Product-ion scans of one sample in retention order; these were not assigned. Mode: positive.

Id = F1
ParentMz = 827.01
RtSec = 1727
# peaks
297.9718 <4968>
386.8630 <5026>
579.9781 <7510>
699.2670 <6555>
747.5035 <5659>
769.0252 <6643>
781.9273 <7809>
796.8834 <5123>
808.1408 <8688>
808.9310 <10000>
//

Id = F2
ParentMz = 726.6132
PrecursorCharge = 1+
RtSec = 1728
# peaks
211.1520 <3118>
431.0169 <8604>
432.1670 <10000>
565.4285 <2769>
605.3072 <3484>
618.9047 <2766>
682.3350 <5605>
708.0795 <6025>
708.6036 <6401>
709.3880 <5723>
//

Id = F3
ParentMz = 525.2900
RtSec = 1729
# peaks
437.1802 <1121>
463.3040 <1695>
481.2045 <4699>
482.0921 <1568>
482.6629 <1057>
489.5342 <1225>
497.3414 <1227>
498.2327 <1214>
507.1889 <10000>
508.2758 <4415>
//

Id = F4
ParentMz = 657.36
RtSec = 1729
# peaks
359.2967 <2154>
403.2798 <1823>
596.2505 <1951>
611.0696 <1913>
613.4932 <6986>
614.3547 <3701>
627.3055 <3815>
638.2774 <3084>
639.2352 <10000>
639.9732 <5500>
//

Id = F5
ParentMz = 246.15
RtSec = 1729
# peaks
187.1154 <286>
200.0399 <333>
202.1268 <267>
204.0928 <333>
215.0593 <323>
218.2209 <346>
228.0846 <1324>
229.0603 <332>
231.0827 <359>
246.1504 <10000>
//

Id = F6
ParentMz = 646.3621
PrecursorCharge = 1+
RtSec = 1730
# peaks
476.4275 <262>
572.9601 <220>
602.4397 <610>
603.2689 <252>
618.1161 <294>
619.0634 <258>
627.4470 <208>
628.1517 <1174>
629.3762 <379>
646.3641 <10000>
//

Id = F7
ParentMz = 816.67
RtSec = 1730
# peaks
416.0329 <1849>
452.3897 <1605>
538.1245 <2147>
679.8051 <1635>
725.6040 <1388>
726.4120 <1919>
726.9774 <2125>
735.5443 <1612>
758.3739 <7274>
798.5349 <10000>
//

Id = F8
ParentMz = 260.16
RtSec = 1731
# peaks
200.0877 <2221>
201.1155 <3010>
202.1597 <2259>
213.9988 <2224>
216.0599 <3123>
217.1209 <3031>
218.0474 <1978>
232.0854 <2568>
242.0668 <10000>
243.0947 <3539>
//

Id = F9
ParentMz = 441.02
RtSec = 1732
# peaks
295.1617 <2045>
381.2845 <2129>
394.0938 <1714>
395.2478 <2029>
396.1776 <4678>
397.0814 <4458>
405.1370 <1941>
413.1987 <2246>
422.1585 <9697>
423.0934 <10000>
//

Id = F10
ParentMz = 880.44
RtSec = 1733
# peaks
288.3433 <4148>
581.5430 <3701>
601.5587 <4003>
656.3802 <4232>
736.0806 <4151>
818.2480 <3688>
836.1990 <10000>
841.7549 <4913>
861.5141 <6191>
862.3022 <5708>
//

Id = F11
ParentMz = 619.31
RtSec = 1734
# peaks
499.3957 <10000>
500.3610 <2075>
539.3907 <1768>
540.4389 <490>
557.3724 <471>
559.4182 <426>
575.1999 <455>
591.2207 <636>
600.2537 <402>
601.1935 <1267>
//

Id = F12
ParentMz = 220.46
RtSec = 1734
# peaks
163.0408 <1811>
164.1279 <1794>
176.0431 <2120>
177.0730 <2428>
178.0213 <3016>
179.0477 <2453>
192.0712 <2739>
202.1061 <8369>
203.0438 <10000>
204.1040 <3579>
//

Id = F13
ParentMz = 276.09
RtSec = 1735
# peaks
216.0147 <2568>
217.0656 <2600>
230.0783 <2193>
231.1497 <1737>
232.0901 <2301>
234.1917 <1539>
248.1012 <1601>
257.0883 <3559>
258.1669 <10000>
259.1338 <1592>
//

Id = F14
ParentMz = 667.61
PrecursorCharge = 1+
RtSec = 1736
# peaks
335.2200 <3602>
346.2012 <3733>
521.2332 <4291>
606.5046 <3058>
608.4153 <3937>
610.4166 <3449>
623.3799 <6233>
631.2380 <3149>
649.2217 <9158>
650.3400 <10000>
//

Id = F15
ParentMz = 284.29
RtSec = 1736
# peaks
87.9643 <3558>
101.9885 <4712>
116.0408 <2280>
228.1953 <2561>
238.0132 <2522>
241.1208 <2169>
242.1174 <2941>
256.1411 <4022>
266.1263 <10000>
267.0223 <3602>
//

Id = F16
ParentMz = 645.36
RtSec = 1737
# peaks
442.1212 <1293>
473.0854 <1279>
549.3212 <1769>
571.2578 <1166>
599.0099 <2332>
601.3088 <4298>
602.0954 <1230>
626.4340 <1398>
627.2526 <10000>
628.5075 <2084>
//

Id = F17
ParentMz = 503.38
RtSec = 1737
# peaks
193.0434 <1382>
443.1379 <1316>
459.2390 <3799>
460.2985 <1161>
461.1019 <1555>
467.2325 <1398>
476.2852 <1661>
485.2267 <10000>
486.1775 <3613>
487.1892 <5361>
//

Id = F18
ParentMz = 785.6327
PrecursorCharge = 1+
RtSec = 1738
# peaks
390.8407 <2172>
489.0367 <2824>
507.5442 <2208>
625.1640 <2416>
657.4279 <2746>
682.8415 <7044>
683.4459 <5622>
727.4427 <3921>
743.6135 <10000>
767.1627 <6581>
//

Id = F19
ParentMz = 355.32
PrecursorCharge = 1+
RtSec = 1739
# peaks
295.1988 <755>
296.2040 <647>
313.2040 <10000>
314.1912 <6870>
331.0197 <2258>
332.0872 <1770>
337.1600 <1000>
338.0618 <521>
//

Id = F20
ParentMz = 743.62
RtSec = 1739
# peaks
413.3170 <2015>
489.3429 <2556>
597.3722 <1736>
613.4963 <1642>
656.1447 <1802>
699.3533 <1561>
703.4734 <2073>
725.4277 <10000>
726.3505 <1699>
733.8759 <2167>
//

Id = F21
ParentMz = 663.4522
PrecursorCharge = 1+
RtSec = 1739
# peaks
495.1407 <321>
543.3954 <1400>
544.4520 <478>
551.3081 <4468>
600.4467 <286>
602.7718 <236>
607.2328 <10000>
636.2221 <261>
645.4321 <962>
646.1584 <228>
//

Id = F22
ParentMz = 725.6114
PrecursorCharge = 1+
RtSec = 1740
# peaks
421.3768 <1311>
431.1073 <10000>
445.2908 <1982>
448.9332 <2861>
473.1884 <2081>
595.3972 <1942>
663.3285 <1100>
681.9250 <1332>
683.2809 <1147>
706.9431 <1954>
//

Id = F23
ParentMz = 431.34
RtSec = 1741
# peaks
371.2057 <778>
372.1374 <808>
373.2078 <538>
385.2248 <649>
386.1313 <794>
387.2146 <1606>
388.2055 <863>
403.1164 <1053>
413.1988 <10000>
414.2091 <2603>
//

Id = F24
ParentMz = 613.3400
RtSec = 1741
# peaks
317.1376 <2429>
511.1468 <1699>
533.1648 <2109>
554.3271 <1684>
569.2139 <5655>
570.2812 <1586>
585.2001 <3260>
594.5772 <2421>
595.3322 <10000>
596.3234 <5255>
//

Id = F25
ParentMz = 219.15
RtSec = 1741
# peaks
175.0205 <1797>
175.9810 <1294>
177.1902 <1801>
178.0472 <1659>
188.2269 <980>
189.0031 <2411>
191.0401 <3041>
201.0699 <4182>
202.0066 <2399>
203.0911 <10000>
//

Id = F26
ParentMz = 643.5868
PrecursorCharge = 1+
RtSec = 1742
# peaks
297.0655 <1920>
333.0370 <2374>
554.2402 <1823>
598.6087 <1899>
599.3451 <3616>
600.4205 <1741>
606.9016 <2533>
615.3871 <2388>
625.2273 <10000>
626.3575 <6515>
//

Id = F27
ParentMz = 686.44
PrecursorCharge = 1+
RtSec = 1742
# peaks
558.1514 <2360>
559.5562 <2917>
601.3294 <1874>
640.5414 <2643>
642.5965 <1903>
656.3947 <2259>
658.3417 <2742>
667.4958 <4424>
668.3788 <9744>
669.3359 <10000>
//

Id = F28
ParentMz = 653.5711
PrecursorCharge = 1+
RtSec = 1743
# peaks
200.9270 <956>
383.2828 <1915>
384.3853 <1915>
527.4106 <914>
595.3561 <1927>
610.4310 <1350>
611.3182 <1395>
636.1708 <3081>
637.4278 <2778>
653.5729 <10000>
//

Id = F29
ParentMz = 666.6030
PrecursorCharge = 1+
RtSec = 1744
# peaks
433.1873 <2644>
520.3806 <2620>
547.4875 <2566>
598.3337 <2227>
602.4941 <4399>
620.1581 <2515>
622.1064 <2216>
623.3889 <5249>
648.4910 <10000>
649.2664 <3486>
//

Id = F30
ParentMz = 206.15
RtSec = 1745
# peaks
135.9607 <2087>
162.0686 <2177>
162.9625 <1922>
164.1081 <6081>
164.9485 <3865>
176.0968 <2005>
178.1192 <5537>
188.1242 <10000>
189.0392 <3302>
190.9880 <3912>
//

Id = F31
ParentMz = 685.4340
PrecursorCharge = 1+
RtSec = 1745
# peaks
391.3482 <1768>
525.2802 <1557>
611.2972 <3311>
625.4893 <3046>
627.1965 <1787>
639.2299 <3823>
641.3373 <2571>
657.3263 <2480>
666.4502 <2709>
667.2989 <10000>
//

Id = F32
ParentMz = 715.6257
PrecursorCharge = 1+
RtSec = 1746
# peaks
352.0627 <2644>
575.0524 <2140>
641.0944 <2709>
657.4130 <4025>
658.1950 <2816>
671.1890 <4964>
679.5209 <2666>
687.2507 <4664>
697.2555 <10000>
698.0259 <6870>
//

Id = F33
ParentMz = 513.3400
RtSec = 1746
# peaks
295.1435 <2438>
441.2234 <6470>
453.1166 <2517>
469.1987 <6025>
470.0991 <3057>
477.1884 <2157>
485.0878 <1882>
486.1965 <2690>
495.1819 <10000>
496.0852 <7173>
//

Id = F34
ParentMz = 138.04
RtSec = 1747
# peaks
93.9481 <288>
96.0057 <5335>
96.9575 <7616>
110.0374 <10000>
111.0594 <1685>
120.0526 <2309>
121.0159 <3336>
//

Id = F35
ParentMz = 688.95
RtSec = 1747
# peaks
561.3575 <1777>
579.2528 <1860>
629.3181 <4077>
644.1074 <2729>
645.1778 <4824>
646.1763 <1757>
652.2753 <1709>
653.2092 <2043>
670.3221 <10000>
671.2675 <7700>
//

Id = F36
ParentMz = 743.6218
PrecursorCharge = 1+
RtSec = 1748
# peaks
403.7835 <1749>
408.2878 <1614>
598.2772 <1841>
680.5403 <1606>
684.6949 <2028>
700.0481 <1809>
701.4127 <2622>
709.2844 <1591>
726.4075 <10000>
727.2664 <6411>
//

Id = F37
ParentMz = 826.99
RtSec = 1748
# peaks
355.2364 <4278>
415.3642 <5752>
423.3092 <5021>
503.1067 <5206>
567.4623 <3932>
758.0728 <7237>
759.1586 <4517>
781.2708 <5406>
791.0246 <4585>
809.4904 <10000>
//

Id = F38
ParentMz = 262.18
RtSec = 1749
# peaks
202.0649 <842>
216.0904 <1216>
217.1009 <1000>
218.1609 <1556>
219.1463 <987>
220.0849 <1687>
234.2586 <1204>
235.2245 <758>
244.1539 <10000>
245.1844 <2338>
//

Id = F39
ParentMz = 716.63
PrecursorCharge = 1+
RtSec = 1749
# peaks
394.1287 <2151>
487.6818 <2656>
589.5097 <2135>
611.3786 <2756>
614.4247 <2177>
654.3329 <2217>
672.9846 <5249>
698.2219 <10000>
699.2956 <3738>
716.6210 <4114>
//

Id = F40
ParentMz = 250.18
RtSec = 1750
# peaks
178.0193 <1023>
190.0310 <1297>
192.1023 <1112>
204.2155 <1622>
205.0643 <1108>
206.1152 <1659>
208.1643 <2674>
222.1510 <2331>
232.0998 <10000>
233.2096 <1464>
//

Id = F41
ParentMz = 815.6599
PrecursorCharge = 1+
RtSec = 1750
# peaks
468.2422 <1238>
555.5479 <1111>
725.6837 <2257>
755.2066 <1973>
757.3250 <10000>
773.3138 <1970>
775.0543 <1539>
777.2410 <1287>
797.4538 <2224>
798.3917 <1133>
//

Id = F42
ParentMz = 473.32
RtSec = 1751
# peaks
361.1639 <2664>
413.2604 <3301>
417.1993 <10000>
427.1549 <248>
429.2935 <389>
430.3214 <309>
431.2888 <2874>
454.1720 <503>
455.1591 <1418>
456.2921 <791>
//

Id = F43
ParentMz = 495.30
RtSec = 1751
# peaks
423.1842 <1685>
435.3784 <2803>
436.3183 <1478>
449.1559 <2211>
451.0869 <5317>
452.3170 <1588>
459.3321 <1881>
468.1921 <2024>
477.1025 <10000>
478.2462 <2908>
//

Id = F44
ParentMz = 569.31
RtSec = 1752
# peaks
423.2538 <2193>
523.2246 <3334>
524.2990 <2218>
525.1839 <7018>
526.2445 <2487>
540.5613 <1757>
541.3778 <2418>
550.3558 <4974>
551.3067 <10000>
552.4127 <3352>
//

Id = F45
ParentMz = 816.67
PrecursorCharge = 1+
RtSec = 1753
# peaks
392.1041 <2878>
427.9435 <2322>
467.3213 <3421>
534.3571 <4532>
535.2491 <3031>
758.2927 <8472>
774.4836 <4760>
780.5253 <2353>
787.4802 <3104>
798.4339 <10000>
//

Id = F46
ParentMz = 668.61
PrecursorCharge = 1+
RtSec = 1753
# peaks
377.2309 <2590>
507.1700 <2444>
622.1556 <3337>
623.4438 <3665>
624.3348 <3110>
625.0446 <5571>
636.2173 <2651>
641.6100 <2639>
650.1521 <10000>
651.1718 <5552>
//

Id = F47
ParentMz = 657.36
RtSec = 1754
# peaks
437.1495 <1834>
453.3444 <1849>
459.1628 <2310>
507.2043 <1865>
529.4539 <2220>
613.1303 <2152>
614.1871 <4628>
638.4108 <4863>
639.2648 <10000>
640.3353 <6373>
//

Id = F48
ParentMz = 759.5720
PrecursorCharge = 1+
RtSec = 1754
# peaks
315.2051 <4063>
602.2070 <3231>
613.2827 <3889>
663.5949 <3499>
696.0092 <3381>
699.2752 <9500>
700.4243 <3333>
715.3608 <6540>
741.1003 <10000>
741.7639 <6382>
//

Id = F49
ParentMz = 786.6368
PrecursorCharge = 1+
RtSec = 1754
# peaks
505.4302 <1912>
640.3466 <2766>
663.2104 <10000>
684.1525 <2559>
723.5177 <3103>
726.4885 <3674>
742.3433 <2288>
744.5709 <3062>
758.4846 <1926>
768.3530 <3818>
//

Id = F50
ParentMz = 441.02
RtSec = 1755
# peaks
379.3265 <1635>
380.1280 <2000>
381.1974 <2966>
394.2810 <1365>
395.2366 <1986>
396.1639 <3938>
397.1956 <4402>
398.1252 <1344>
422.2722 <5996>
423.1546 <10000>
//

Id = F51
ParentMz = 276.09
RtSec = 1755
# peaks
190.1572 <1508>
216.0245 <2853>
217.0473 <1835>
229.9977 <2215>
231.1968 <1566>
232.1125 <1964>
248.0974 <2380>
257.1669 <3091>
258.1351 <10000>
259.1005 <1761>
//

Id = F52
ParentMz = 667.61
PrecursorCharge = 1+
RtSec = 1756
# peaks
521.1735 <2162>
545.3849 <2009>
593.4471 <2578>
603.1361 <2214>
621.4225 <2920>
623.3746 <2559>
639.1012 <2402>
639.6359 <2010>
649.2817 <10000>
650.0791 <3018>
//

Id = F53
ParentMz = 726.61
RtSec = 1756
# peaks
431.0037 <8403>
432.1879 <5840>
474.0840 <2664>
524.0839 <2308>
536.2255 <1935>
564.3028 <3000>
589.6364 <2019>
674.3295 <2983>
682.2035 <4927>
708.3280 <10000>
//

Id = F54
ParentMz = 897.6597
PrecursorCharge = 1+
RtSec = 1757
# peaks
337.9857 <9658>
524.1461 <7999>
528.5505 <8252>
730.3343 <5690>
825.1515 <6187>
853.3323 <10000>
866.4711 <6105>
869.2123 <6330>
879.7931 <7068>
880.6287 <7473>
//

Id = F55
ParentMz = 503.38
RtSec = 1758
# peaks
193.0054 <1918>
443.2433 <3464>
459.2408 <2510>
460.0032 <2128>
461.3368 <2386>
467.2537 <2114>
475.5129 <2296>
485.1614 <10000>
486.1570 <5308>
487.2182 <7129>
//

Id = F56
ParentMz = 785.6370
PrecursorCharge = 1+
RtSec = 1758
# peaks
441.2909 <3022>
487.1494 <2988>
489.3327 <2966>
682.7627 <5674>
683.3749 <10000>
725.3547 <5054>
741.1966 <4326>
743.0038 <6597>
743.6110 <4189>
748.9142 <2932>
//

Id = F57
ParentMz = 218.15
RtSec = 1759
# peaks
136.1647 <1783>
175.0248 <2254>
176.0810 <5389>
176.9805 <3149>
188.0479 <2533>
189.0790 <1741>
190.0211 <10000>
200.0642 <8464>
201.0572 <4704>
203.0817 <2822>
//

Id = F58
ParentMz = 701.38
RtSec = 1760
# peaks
361.0736 <1263>
479.1418 <1525>
498.1598 <3106>
572.3464 <1306>
573.4429 <2199>
632.7473 <1766>
657.4152 <1798>
665.3729 <3645>
682.4792 <3096>
683.3806 <10000>
//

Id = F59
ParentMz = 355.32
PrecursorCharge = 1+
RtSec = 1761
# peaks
295.2251 <559>
296.2094 <1019>
311.0540 <396>
313.1459 <7891>
314.2205 <10000>
327.2090 <344>
331.0938 <2047>
332.0063 <2434>
337.0592 <1377>
338.0653 <840>
//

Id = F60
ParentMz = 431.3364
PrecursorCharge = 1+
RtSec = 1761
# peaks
362.9896 <629>
372.0910 <659>
373.1088 <596>
384.9496 <612>
386.2381 <555>
387.2022 <981>
403.2565 <536>
404.1359 <512>
413.2624 <10000>
414.2008 <1620>
//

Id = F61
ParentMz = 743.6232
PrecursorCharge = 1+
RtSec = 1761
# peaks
398.2639 <1355>
614.0946 <1660>
615.2690 <1730>
615.9905 <1748>
698.4808 <2031>
699.4625 <2546>
700.4705 <1733>
716.2819 <1482>
725.3010 <10000>
726.2391 <2725>
//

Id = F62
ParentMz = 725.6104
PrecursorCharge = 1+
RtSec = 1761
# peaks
317.1860 <2382>
430.9867 <10000>
441.1470 <1794>
445.1216 <1920>
448.8182 <3020>
665.3951 <2426>
679.3212 <2937>
681.2739 <2943>
682.3023 <2294>
707.3599 <2858>
//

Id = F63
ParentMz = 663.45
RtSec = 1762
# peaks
343.2912 <451>
543.4251 <869>
551.2216 <4202>
606.8157 <1438>
607.3357 <10000>
619.4032 <1137>
635.1645 <413>
644.7217 <437>
645.5007 <1028>
646.2875 <652>
//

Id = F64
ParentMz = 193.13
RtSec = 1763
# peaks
108.8816 <2999>
124.9232 <3230>
136.9478 <4068>
149.0026 <3101>
150.1331 <5197>
151.1503 <5775>
152.0047 <9743>
165.1004 <7777>
175.0704 <10000>
175.9959 <3298>
//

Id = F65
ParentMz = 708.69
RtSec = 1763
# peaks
329.9829 <1334>
535.5134 <1331>
588.3313 <3621>
662.2733 <1542>
662.8344 <1987>
663.3927 <10000>
665.3613 <3823>
681.3033 <2935>
690.3806 <5825>
691.2769 <3057>
//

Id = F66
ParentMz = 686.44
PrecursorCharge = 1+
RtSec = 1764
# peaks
513.5878 <4102>
618.3082 <2898>
626.6547 <4136>
628.1644 <3003>
640.1586 <7090>
642.3029 <5630>
643.2554 <5508>
668.1771 <6206>
669.2768 <6592>
686.4333 <10000>
//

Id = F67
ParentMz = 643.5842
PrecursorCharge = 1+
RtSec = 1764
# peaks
457.2484 <1978>
515.1056 <1795>
539.4335 <2276>
542.1187 <2257>
575.3398 <1784>
584.3199 <3796>
597.5698 <2877>
599.4502 <2946>
625.2075 <10000>
626.3215 <5940>
//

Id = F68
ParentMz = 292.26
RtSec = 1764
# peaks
219.1564 <10000>
236.1702 <904>
246.0832 <1366>
247.1371 <1082>
248.0566 <872>
250.0989 <1582>
264.1837 <2096>
265.0984 <927>
274.1429 <5444>
275.0895 <3915>
//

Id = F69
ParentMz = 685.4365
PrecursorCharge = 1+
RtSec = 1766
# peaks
479.3127 <1782>
623.2932 <1874>
627.5734 <2007>
638.4807 <2148>
639.3165 <3835>
641.3160 <1809>
642.1215 <2400>
666.3284 <5312>
667.4137 <10000>
668.1784 <2708>
//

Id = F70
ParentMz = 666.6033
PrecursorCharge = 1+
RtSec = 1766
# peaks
504.8551 <2571>
558.0283 <2878>
602.3578 <3013>
607.3231 <2810>
620.0090 <5024>
622.3636 <3730>
630.2299 <3105>
648.3714 <10000>
648.9742 <4502>
649.5707 <5356>
//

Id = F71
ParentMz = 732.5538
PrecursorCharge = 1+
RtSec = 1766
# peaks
333.0975 <4993>
337.3858 <5285>
359.4002 <4765>
369.2989 <4098>
526.2653 <3767>
595.2568 <3988>
662.9944 <6892>
688.4051 <6165>
714.3506 <10000>
714.9219 <7106>
//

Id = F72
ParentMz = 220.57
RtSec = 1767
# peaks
162.0138 <2015>
164.0874 <1924>
176.0318 <2869>
177.2048 <3335>
178.0507 <4705>
179.0704 <2713>
202.1128 <10000>
203.0751 <9155>
204.1377 <3838>
205.1570 <2184>
//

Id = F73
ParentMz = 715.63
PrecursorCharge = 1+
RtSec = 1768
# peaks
465.2829 <2765>
562.3740 <2671>
587.3376 <5568>
587.9436 <3128>
595.2744 <4697>
630.7762 <3999>
657.7549 <3455>
679.2397 <2878>
697.4363 <10000>
698.1492 <4432>
//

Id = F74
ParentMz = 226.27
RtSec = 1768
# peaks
166.1106 <3121>
166.9779 <3606>
180.0628 <3022>
184.0537 <3593>
184.9484 <1828>
197.1841 <1946>
198.1479 <3666>
208.0658 <10000>
209.1743 <3952>
210.9869 <1794>
//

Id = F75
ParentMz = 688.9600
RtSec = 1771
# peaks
323.0915 <2809>
546.6239 <2947>
606.3733 <4065>
614.5540 <2587>
617.3015 <2401>
618.9245 <2610>
645.3793 <8003>
657.2693 <2971>
670.3215 <7934>
671.1747 <10000>
//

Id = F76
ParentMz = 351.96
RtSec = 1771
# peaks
293.0139 <1627>
306.1680 <2175>
307.2115 <1498>
308.2057 <1616>
310.1846 <1528>
323.2801 <1516>
324.2757 <2003>
333.1913 <6255>
334.1238 <10000>
335.1864 <1713>
//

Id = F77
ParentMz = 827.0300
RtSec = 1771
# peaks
423.3047 <5806>
446.3493 <5278>
465.1918 <4060>
529.7292 <3672>
597.6458 <3308>
767.4105 <4670>
781.6467 <6147>
783.6566 <3594>
808.5763 <10000>
809.3922 <5732>
//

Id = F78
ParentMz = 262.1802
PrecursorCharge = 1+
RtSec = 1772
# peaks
190.0611 <873>
202.0870 <1160>
204.1517 <1039>
218.0937 <1035>
218.9897 <1165>
220.2209 <1243>
234.0855 <1351>
244.1532 <10000>
245.0581 <2499>
247.2122 <900>
//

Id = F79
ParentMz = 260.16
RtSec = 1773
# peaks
201.0794 <2088>
202.0836 <2070>
214.1938 <2910>
215.1670 <2363>
217.1347 <2614>
218.0347 <3555>
232.0971 <3096>
242.0744 <10000>
243.1572 <2914>
245.0943 <2334>
//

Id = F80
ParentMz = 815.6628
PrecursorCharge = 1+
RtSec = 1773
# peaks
355.0441 <1215>
465.6741 <1205>
471.3031 <1167>
669.3512 <2011>
678.8652 <1369>
725.7502 <1319>
757.4316 <10000>
769.3677 <1013>
773.4091 <2828>
797.3550 <5221>
//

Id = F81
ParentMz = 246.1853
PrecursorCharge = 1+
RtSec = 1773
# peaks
187.0421 <1468>
188.1290 <1183>
200.1445 <1504>
202.1185 <2027>
203.0057 <1617>
204.0406 <2156>
218.0831 <1677>
228.0678 <10000>
229.1492 <2405>
231.1417 <1913>
//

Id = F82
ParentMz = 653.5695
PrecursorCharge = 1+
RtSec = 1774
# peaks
383.3564 <6545>
493.1651 <3450>
521.3869 <3033>
589.4106 <2799>
607.2003 <3129>
608.2082 <2957>
609.3922 <3514>
621.8961 <2833>
635.3416 <10000>
636.5375 <7651>
//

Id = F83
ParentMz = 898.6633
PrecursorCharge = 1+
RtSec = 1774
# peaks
493.3024 <5652>
498.4251 <4714>
505.1475 <9268>
508.2336 <4907>
512.2208 <5438>
519.3037 <9791>
573.4114 <5036>
854.2074 <8142>
862.4537 <10000>
880.6019 <7920>
//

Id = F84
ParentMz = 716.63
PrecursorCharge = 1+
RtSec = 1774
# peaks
351.2050 <4748>
438.1744 <3268>
595.6440 <3362>
656.2581 <5468>
657.2493 <4109>
686.5483 <4009>
689.4373 <3877>
698.0023 <10000>
698.6003 <8665>
699.3442 <5757>
//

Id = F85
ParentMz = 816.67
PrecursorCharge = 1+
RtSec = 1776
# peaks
277.0123 <1826>
409.2530 <2093>
437.1863 <2993>
505.3469 <2242>
706.7736 <2649>
757.1896 <2512>
758.4856 <10000>
774.4045 <3548>
798.4369 <4250>
800.6079 <1870>
//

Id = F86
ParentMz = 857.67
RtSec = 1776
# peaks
519.6580 <5330>
530.0820 <4407>
531.1973 <5042>
553.3046 <4191>
725.3850 <6493>
799.2203 <7414>
811.4126 <6070>
815.3821 <10000>
839.1736 <6986>
839.7877 <6949>
//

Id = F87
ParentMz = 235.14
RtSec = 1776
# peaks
162.9471 <4170>
164.0248 <1433>
175.1026 <1587>
176.0807 <1957>
189.1320 <1858>
193.1211 <2105>
205.0476 <2235>
207.2383 <1583>
217.0915 <10000>
218.0235 <2888>
//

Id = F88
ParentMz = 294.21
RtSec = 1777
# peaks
234.0652 <1465>
235.2273 <1224>
248.1397 <2670>
250.1826 <1555>
252.1069 <1403>
265.0882 <1220>
266.1394 <2628>
276.1217 <10000>
277.0075 <3248>
278.1391 <1378>
//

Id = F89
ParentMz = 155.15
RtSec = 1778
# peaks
84.0329 <399>
108.9032 <357>
112.9508 <902>
113.8782 <10000>
119.9047 <347>
127.0557 <2260>
136.9873 <2226>
138.0541 <714>
140.0330 <378>
147.0303 <1079>
//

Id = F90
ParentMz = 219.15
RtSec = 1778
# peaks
160.0778 <507>
161.0880 <457>
177.1061 <694>
178.1513 <488>
189.1293 <677>
191.0821 <977>
201.1068 <1152>
202.1219 <943>
203.0730 <4666>
219.1533 <10000>
//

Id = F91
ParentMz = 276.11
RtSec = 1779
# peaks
202.1834 <1113>
216.0264 <1911>
218.1153 <1164>
230.1030 <1423>
232.0631 <2409>
234.2542 <1086>
244.1253 <1130>
248.1550 <2011>
258.1176 <10000>
259.0627 <2017>
//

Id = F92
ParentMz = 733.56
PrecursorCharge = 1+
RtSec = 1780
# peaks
461.5338 <2756>
554.9170 <1846>
571.0273 <2416>
597.0566 <2365>
631.3195 <2004>
674.3466 <2195>
686.9984 <3577>
689.3033 <10000>
715.0241 <2184>
715.6041 <2327>
//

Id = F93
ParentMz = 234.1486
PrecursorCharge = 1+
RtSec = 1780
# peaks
164.0888 <1510>
176.1726 <2250>
188.1333 <1837>
189.2028 <2050>
190.1323 <2624>
192.0894 <2411>
204.2098 <1564>
206.0432 <4022>
216.0296 <10000>
217.2060 <2791>
//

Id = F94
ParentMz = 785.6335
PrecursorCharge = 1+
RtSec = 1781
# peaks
404.3910 <4575>
621.3785 <3837>
625.6429 <4022>
648.9390 <3462>
683.2269 <10000>
699.5739 <3177>
725.6399 <3514>
727.7592 <4457>
766.9166 <5520>
767.4285 <4862>
//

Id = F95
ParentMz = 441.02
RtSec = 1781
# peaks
367.2145 <1066>
381.2730 <1056>
395.0774 <1959>
396.1326 <2284>
397.1449 <3042>
412.2455 <1622>
413.2350 <1680>
422.1707 <7100>
423.0819 <10000>
424.0932 <1426>
//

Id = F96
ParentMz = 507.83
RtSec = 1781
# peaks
365.3275 <2119>
461.4013 <3389>
462.0457 <2338>
463.2832 <8291>
464.1899 <3711>
465.1041 <2869>
479.1838 <2688>
480.1549 <5215>
489.2876 <10000>
490.2868 <7764>
//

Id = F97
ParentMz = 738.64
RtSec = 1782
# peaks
561.5942 <4093>
593.1031 <2825>
611.6721 <3079>
625.2823 <2678>
657.4161 <5081>
663.3814 <2720>
679.5323 <3157>
695.2203 <3663>
711.2045 <3972>
720.5146 <10000>
//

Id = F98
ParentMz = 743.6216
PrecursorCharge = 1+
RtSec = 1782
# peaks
405.2696 <3555>
489.1472 <2676>
521.3829 <1945>
583.7132 <1899>
686.5054 <3279>
699.4280 <3596>
700.1396 <5044>
714.4603 <1987>
725.3572 <10000>
726.2910 <3147>
//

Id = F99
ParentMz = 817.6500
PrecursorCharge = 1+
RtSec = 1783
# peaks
349.4239 <4831>
434.9222 <3817>
452.8451 <5332>
753.4084 <3733>
759.6068 <9745>
773.1125 <4090>
775.4302 <3745>
776.9272 <4603>
781.4485 <6585>
799.4392 <10000>
//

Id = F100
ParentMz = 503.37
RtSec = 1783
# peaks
192.9167 <1741>
207.0548 <1890>
416.0567 <1737>
457.2707 <2137>
459.1518 <2991>
460.3633 <1707>
475.2605 <3171>
485.1524 <10000>
486.1482 <5391>
487.2763 <7168>
//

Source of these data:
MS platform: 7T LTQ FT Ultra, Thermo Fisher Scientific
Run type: pooled QC
Method: reverse phase LC, positive ESI, FT-ICR
Project: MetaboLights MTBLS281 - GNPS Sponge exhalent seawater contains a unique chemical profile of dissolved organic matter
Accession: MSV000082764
